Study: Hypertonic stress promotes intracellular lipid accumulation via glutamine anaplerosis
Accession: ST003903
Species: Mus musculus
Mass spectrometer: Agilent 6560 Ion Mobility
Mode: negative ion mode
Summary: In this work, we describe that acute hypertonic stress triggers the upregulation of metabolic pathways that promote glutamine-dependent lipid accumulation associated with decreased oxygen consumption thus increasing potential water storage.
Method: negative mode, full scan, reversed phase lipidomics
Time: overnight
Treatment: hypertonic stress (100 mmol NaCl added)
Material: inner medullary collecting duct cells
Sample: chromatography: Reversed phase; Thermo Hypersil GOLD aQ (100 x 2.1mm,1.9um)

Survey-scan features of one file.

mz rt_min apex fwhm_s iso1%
139.076 22.59 7.4e3 33 -
230.988 22.60 1.1e4 30 -
244.985 22.60 1.0e4 12 -
187.000 22.60 9.2e3 40 -
313.238 22.60 8.3e3 30 -
286.993 22.62 1.4e4 10 -
287.011 22.62 9.7e3 9 -
219.004 22.62 9.7e3 29 -
260.996 22.62 9.1e3 14 -
215.128 22.64 9.2e3 198 -
245.003 22.65 9.6e3 10 -
347.005 22.67 1.0e4 6 -
270.998 22.67 8.4e3 8 -
243.123 22.67 8.3e3 46 -
431.228 22.69 7.9e3 32 -
201.113 22.70 1.1e4 278 -
369.004 22.72 1.1e4 20 -
299.149 22.72 8.1e3 34 -
315.144 22.75 8.0e3 34 -
870.621 22.77 1.5e4 14 60
443.015 22.77 8.3e3 17 -
838.558 22.77 7.9e3 15 -
262.994 22.77 7.6e3 9 -
403.197 22.79 8.1e3 30 -
415.232 22.79 7.6e3 24 -
774.552 22.80 8.8e3 16 -
373.186 22.80 8.2e3 36 -
159.066 22.80 7.4e3 28 -
812.542 22.82 1.2e4 19 46
329.160 22.82 1.0e4 324 -
297.002 22.82 7.6e3 5 -
289.129 22.84 7.6e3 23 -
786.528 22.85 2.1e4 18 51
814.559 22.85 1.7e4 17 47
802.560 22.85 1.4e4 23 60
273.098 22.85 8.4e3 25 -
100.933 22.87 9.4e3 32 -
242.991 22.87 8.0e3 17 -
840.574 22.87 7.5e3 14 -
317.160 22.89 9.3e3 123 -
